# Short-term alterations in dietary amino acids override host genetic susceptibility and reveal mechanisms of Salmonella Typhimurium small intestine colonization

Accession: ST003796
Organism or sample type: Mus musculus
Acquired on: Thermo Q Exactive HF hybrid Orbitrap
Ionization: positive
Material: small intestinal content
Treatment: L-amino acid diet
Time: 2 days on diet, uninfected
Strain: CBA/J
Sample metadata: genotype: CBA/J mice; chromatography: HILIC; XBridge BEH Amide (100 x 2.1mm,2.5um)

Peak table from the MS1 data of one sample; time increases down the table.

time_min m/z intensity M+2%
7.66 362.0859 1.5e6 -
7.66 233.1133 1.4e6 -
7.66 448.2401 4.0e5 28
7.66 430.3024 2.4e6 3
7.66 515.2575 5.5e5 -
7.66 152.0568 4.4e5 -
7.67 278.1323 7.0e5 -
7.67 368.1452 5.8e5 -
7.67 423.2601 3.9e5 -
7.69 518.8056 6.8e5 -
7.69 361.2080 5.4e5 -
7.69 361.1716 4.2e5 -
7.69 317.1819 4.0e5 -
7.71 599.3034 6.4e5 -
7.72 693.3941 5.8e5 -
7.72 387.2713 3.0e6 -
7.72 247.1401 1.3e6 -
7.72 373.2808 1.2e6 -
7.72 393.2494 6.9e5 -
7.73 258.1102 4.6e5 27
7.73 367.1499 6.7e5 -
7.73 262.1397 4.0e5 -
7.74 979.5493 5.0e5 -
7.74 577.2215 3.5e6 -
7.74 278.1145 7.7e5 -
7.74 584.3238 6.8e5 -
7.74 978.8806 4.4e5 -
7.74 990.9536 4.2e5 -
7.75 389.2029 6.8e5 -
7.75 274.0922 4.8e5 -
7.76 979.2151 7.3e5 -
7.77 391.2373 5.8e5 -
7.77 286.1508 9.1e5 -
7.77 301.1087 6.8e5 -
7.77 322.1608 5.2e5 -
7.78 148.0604 5.2e5 -
7.78 665.3757 4.3e5 -
7.78 271.1288 1.1e6 -
7.79 147.0765 3.4e6 -
7.79 422.2495 1.2e6 -
7.79 618.8039 5.0e5 -
7.80 362.2289 4.0e5 -
7.80 188.0353 3.9e5 -
7.80 267.1338 5.4e5 -
7.80 436.2653 3.9e5 -
7.81 472.7692 1.4e6 -
7.81 548.3240 4.1e5 -
7.81 503.7714 3.9e5 -
7.81 266.1862 5.1e5 -
7.82 292.1027 4.1e5 -
7.82 726.9318 4.0e5 -
7.82 390.1981 4.0e5 -
7.83 203.1026 1.7e6 -
7.83 278.1152 8.3e5 -
7.83 645.3716 6.1e5 -
7.83 149.0268 6.5e5 -
7.83 278.1305 4.4e5 -
7.83 154.1088 4.3e5 -
7.83 602.2778 3.9e5 -
7.83 727.4335 3.8e5 -
7.84 169.0584 9.9e5 -
7.84 253.1294 1.2e6 -
7.84 278.1323 7.3e5 -
7.84 278.1162 6.8e5 -
7.84 489.2077 5.2e5 -
7.85 290.1345 5.4e5 -
7.85 746.0711 1.9e6 -
7.85 747.0736 6.8e5 -
7.85 547.2721 5.0e5 -
7.85 747.4071 4.0e5 -
7.86 201.0870 1.4e6 -
7.86 219.0976 2.2e6 -
7.86 891.4342 5.6e5 -
7.86 278.1337 5.2e5 -
7.86 850.1538 4.5e5 -
7.86 267.1088 4.5e5 -
7.87 689.4095 6.6e5 -
7.87 344.7065 4.5e5 -
7.87 101.0711 7.5e5 -
7.87 326.1821 6.2e5 -
7.87 746.7395 1.6e6 -
7.87 148.5178 8.2e5 -
7.87 147.6032 4.2e5 -
7.87 439.1557 4.0e5 -
7.88 688.4059 1.5e6 -
7.88 131.0339 1.1e6 -
7.88 851.1565 4.1e5 -
7.88 149.0575 1.4e6 -
7.88 147.6051 7.5e5 -
7.89 359.2650 2.8e6 -
7.89 103.0584 8.0e5 -
7.89 74.0964 3.3e6 -
7.89 85.0288 9.1e5 -
7.89 171.0764 5.9e5 -
7.90 941.2102 5.3e5 -
7.90 406.1753 4.2e5 -
7.90 554.2643 7.0e5 -
7.90 417.2899 4.2e5 -
7.91 322.1872 1.1e6 -
7.91 170.0424 8.7e5 -
7.91 342.1559 3.9e5 -
7.91 106.0499 3.3e6 -
7.91 156.1496 6.7e5 -
7.91 248.1128 4.4e5 -
7.92 244.1292 2.3e6 -
7.92 92.0372 4.5e5 -
7.92 556.8027 4.0e5 -
7.93 416.2865 1.6e6 -
7.93 390.1869 1.1e6 -
7.93 672.3349 1.1e6 -
7.93 289.1505 5.7e5 -
7.93 468.2564 4.6e5 -
7.93 649.3788 4.5e5 -
7.94 387.2712 1.6e6 -
7.94 257.1131 1.2e6 -
7.94 224.1129 2.1e6 9
7.94 287.1171 1.8e6 -
7.94 191.1027 1.9e6 -
7.94 266.1233 1.1e6 -
7.94 230.1135 5.8e5 -
7.95 361.1980 3.5e6 -
7.95 370.2084 4.0e5 -
7.95 490.1767 6.2e5 -
7.95 442.2295 4.8e5 -
7.96 623.3003 7.2e5 -
7.96 832.4173 1.3e6 -
7.96 333.1919 9.1e5 -
7.96 88.0397 8.3e5 -
7.96 331.2338 7.5e5 -
7.96 206.1024 6.3e5 -
7.96 349.1604 5.0e5 -
7.97 680.8825 2.3e6 -
7.97 631.3771 1.8e6 -
7.97 365.1053 9.9e5 -
7.97 622.7986 9.6e5 -
7.97 396.1853 6.8e5 -
7.97 492.7435 4.6e5 -
7.97 727.8849 4.5e5 -
7.98 218.1136 3.5e6 -
7.98 374.2032 1.4e6 -
7.98 133.0608 1.3e6 -
7.98 200.1030 7.4e5 -
7.98 708.3766 4.4e5 -
7.98 360.1875 4.0e5 -
7.98 157.1085 3.9e5 -
7.98 492.2418 7.0e5 -
7.98 102.1278 4.3e5 -
7.99 360.1498 8.3e5 -
7.99 529.2029 7.5e5 -
7.99 424.1713 5.2e5 -
7.99 259.1073 5.2e5 -
7.99 369.0783 5.1e5 -
7.99 303.1451 8.7e5 -
7.99 517.3345 7.0e5 -
8.00 276.1555 6.0e5 -
8.00 280.0920 2.5e6 -
8.00 104.1071 1.5e6 -
8.00 368.2291 5.8e5 -
8.01 515.2130 1.0e6 -
8.01 398.2034 4.7e5 -
8.01 184.0734 4.0e5 -
8.02 733.9050 8.3e5 -
8.03 598.3922 5.3e5 -
8.03 444.3180 4.4e5 -
8.04 430.3024 5.6e5 -
8.04 491.1953 4.4e5 -
8.05 294.1812 2.5e6 -
8.05 436.2402 7.0e5 -
8.05 155.0428 7.0e5 -
8.05 341.1012 5.6e5 -
8.05 743.4410 5.0e5 -
8.05 87.0557 9.0e5 -
8.05 116.0342 5.8e5 -
8.05 198.1238 4.3e5 -
8.06 490.1918 1.8e6 -
8.06 359.2400 1.5e6 -
8.06 366.2135 6.2e5 -
8.06 900.4454 5.5e5 -
8.06 347.1448 4.3e5 -
8.06 494.2973 4.2e5 -
8.06 515.3553 2.3e6 -
8.06 219.1340 8.0e5 -
8.07 900.9468 5.5e5 -
8.08 516.3589 6.1e5 -
8.09 457.2226 4.0e5 -
8.10 359.2651 1.6e6 -
8.10 845.9230 5.3e5 -
8.10 231.1453 1.2e6 -
8.10 411.2350 1.0e6 -
8.10 345.2244 7.9e5 -
8.10 347.1924 4.1e5 -
8.11 177.0871 1.8e6 -
8.11 388.2190 5.7e5 -
8.12 298.1034 7.6e5 -
8.12 340.1979 6.9e5 -
8.12 95.0606 1.6e6 -
8.12 478.2695 4.3e5 -
8.13 162.0761 2.8e6 -
8.13 269.1608 2.3e6 -
8.13 360.1499 1.2e6 -
8.13 325.1129 4.4e5 -
8.14 795.4721 2.6e6 10
8.15 204.0980 1.3e6 -
8.15 319.1401 3.3e6 -
8.15 261.1082 2.0e6 -
8.16 333.1920 1.1e6 -
8.16 581.3128 7.0e5 -
8.17 479.2713 7.4e5 -
8.17 402.1983 4.6e5 -
8.18 198.0850 9.0e5 -
8.18 221.1133 1.0e6 -
8.18 914.5667 3.9e5 -
8.19 113.0708 4.1e5 -
8.19 508.2614 7.5e5 -
8.19 834.4593 4.3e5 -
8.19 326.1822 1.7e6 -
8.19 177.1064 6.7e5 -
8.19 501.3394 5.4e5 -
8.20 789.4480 4.2e5 -
8.21 438.2541 1.4e6 -
8.21 277.1394 5.5e5 -
8.22 148.0605 2.4e6 -
8.22 876.0243 1.2e6 -
8.22 521.3082 5.4e5 -
8.22 293.1894 5.1e5 -
8.22 585.3717 1.1e6 -
8.22 692.3723 8.3e5 -
8.22 408.2338 4.8e5 -
8.24 489.2078 9.4e5 -
8.24 473.3082 9.4e5 -
8.24 509.2817 3.8e5 -
8.24 319.1611 1.5e6 -
8.24 642.3508 1.0e6 -
8.24 417.1978 6.2e5 -
8.24 877.0274 5.9e5 -
8.26 406.2012 4.0e5 -
8.26 805.0480 6.7e5 -
8.27 282.1100 3.9e5 -
8.27 405.1980 2.1e6 -
8.27 363.1759 1.6e6 30
8.27 310.0953 1.5e6 -
8.27 385.2556 8.2e5 -
8.28 274.2124 2.5e6 -
8.28 804.7137 4.8e5 -
8.28 663.8632 1.7e6 -
8.28 668.3182 7.6e5 -
8.28 805.3823 5.4e5 -
8.28 466.2660 4.5e5 -
8.29 127.0390 1.6e6 -
8.29 357.2494 1.1e6 -
8.29 460.3127 5.6e5 -
8.29 334.6627 5.6e5 -
8.29 377.2215 4.5e5 -
8.29 522.2029 2.4e6 6
8.29 690.3816 6.7e5 -
8.29 275.1237 6.1e5 -
8.29 534.3035 5.7e5 -
8.29 381.1477 5.2e5 -
8.29 144.0656 3.5e6 -
8.29 342.1393 6.8e5 -
8.29 678.3818 3.8e5 -
8.30 216.0632 2.1e6 -
8.30 425.7662 8.7e5 -
8.30 109.0283 5.8e5 -
8.30 664.8664 5.3e5 -
8.30 404.2289 4.5e5 -
8.30 446.2971 4.4e5 -
8.30 202.0686 3.6e6 -
8.30 145.0496 3.3e6 -
8.30 85.0288 3.3e6 -
8.30 97.0286 2.5e6 -
8.30 389.2505 1.3e6 -
8.30 533.2917 1.1e6 -
8.30 356.1926 6.7e5 -
8.30 163.0601 6.4e5 -
8.30 664.3337 4.4e5 -
8.30 441.1550 3.9e5 -
8.31 488.3079 7.7e5 -
8.31 282.1091 4.8e5 -
8.31 269.1607 3.0e6 -
8.32 345.2244 2.4e6 -
8.32 516.3141 1.1e6 -
8.32 347.1560 7.9e5 -
8.32 686.2625 4.6e5 -
8.32 617.3614 4.0e5 -
8.32 317.2183 3.5e6 -
8.32 944.5299 6.7e5 -
8.32 434.2396 6.6e5 -
8.32 614.3610 3.8e5 -
8.33 263.1237 5.9e5 -
8.33 501.3143 5.7e5 -
8.33 613.8593 1.2e6 -
8.33 414.2709 7.0e5 -
8.34 219.1340 1.2e6 -
8.34 416.2865 5.9e5 -
8.35 282.1274 4.5e5 -
8.35 456.2074 1.4e6 -
8.35 445.7820 8.9e5 -
8.35 408.2339 5.7e5 -
8.35 851.4681 3.8e5 -
8.36 711.3631 3.8e5 -
8.36 474.2923 6.7e5 -
8.36 388.2553 6.3e5 -
8.37 304.1002 2.5e6 -
8.37 732.8392 1.8e6 -
8.37 177.0871 8.3e5 -
8.37 710.8617 4.7e5 -
8.37 306.1294 4.0e5 -
8.37 434.2245 9.6e5 -
8.37 373.2557 5.5e5 -
8.37 454.2751 3.9e5 -
8.38 501.3394 4.9e5 -
8.39 142.0976 6.3e5 -
8.39 282.1096 3.9e5 -
8.39 732.3377 2.2e6 -
8.39 402.2710 7.7e5 -
8.40 205.0820 6.6e5 -
8.40 613.3427 5.3e5 -
8.40 231.0976 1.8e6 -
8.40 481.1929 5.1e5 -
8.40 719.8529 4.9e5 -
8.40 371.2400 4.8e5 -
8.40 693.8827 4.3e5 -
8.41 340.1979 9.0e5 -
8.42 325.1128 9.2e5 -
8.42 277.1030 6.9e5 -
8.42 564.3320 4.7e5 -
8.43 314.6740 4.5e5 -
8.43 354.2134 5.7e5 -
8.44 287.1236 2.3e6 -
8.44 249.1081 1.7e6 -
8.44 375.2237 1.4e6 -
8.44 351.2026 4.5e5 -
8.44 326.1556 3.8e5 -
8.44 376.1712 8.8e5 -
8.44 515.3300 7.5e5 -
8.44 403.1935 4.5e5 -
8.44 925.8134 3.9e5 -
8.44 203.1504 2.0e6 -
8.44 188.1758 2.0e6 -
8.44 282.1108 8.6e5 -
8.45 310.0955 1.1e6 -
8.45 401.2729 8.3e5 -
8.45 707.2213 7.2e5 -
8.45 566.3184 5.3e5 -
8.45 421.2479 4.2e5 -
8.45 162.0761 3.2e6 -
8.45 365.1053 2.0e6 -
8.45 282.1274 7.8e5 -
8.45 288.2280 4.6e5 -
8.45 473.3080 4.5e5 -
8.45 340.1238 4.1e5 -
8.46 188.1758 2.3e6 -
8.46 558.3608 9.4e5 -
8.46 375.2349 5.1e5 -
8.46 527.2641 3.8e5 -
8.46 151.6256 1.7e6 -
8.46 397.2192 1.2e6 -
8.46 258.1686 7.8e5 -
8.47 265.1111 3.5e6 -
8.47 148.0605 1.6e6 -
8.47 389.2393 8.1e5 -
8.47 400.7711 1.8e6 -
8.47 216.0867 9.6e5 -
8.47 403.2298 7.6e5 -
8.47 374.2394 2.0e6 -
8.47 230.1136 4.5e5 -
8.48 480.2815 8.4e5 -
8.48 361.2443 1.9e6 -
8.48 560.8635 1.1e6 -
8.49 246.0972 3.5e6 -
8.49 70.5280 7.6e5 -
8.49 266.1115 4.2e5 -
8.49 715.4094 1.3e6 16
8.49 186.0761 6.7e5 -
8.49 402.2458 6.5e5 -
8.50 427.9138 8.5e5 -
8.50 70.0288 7.1e5 -
8.50 319.9936 5.0e5 -
8.50 586.0686 3.9e5 -
8.50 204.0979 1.5e6 -
8.50 331.2337 1.4e6 -
8.50 287.1349 7.0e5 -
8.50 356.1926 6.2e5 -
8.50 187.0714 5.3e5 -
8.51 641.3670 1.5e6 -
8.51 363.1871 1.3e6 -
8.51 348.1399 7.1e5 -
8.51 480.6158 5.7e5 -
8.51 278.1347 3.8e5 -
8.52 345.2495 2.1e6 -
8.52 276.1190 1.3e6 -
8.52 282.1277 7.4e5 -
8.52 537.2767 5.0e5 -
8.52 580.3188 1.0e6 -
8.52 418.2489 5.8e5 -
8.53 282.1110 8.1e5 -
8.53 346.2527 5.2e5 -
8.54 417.2454 2.9e6 -
8.54 389.2505 7.6e5 -
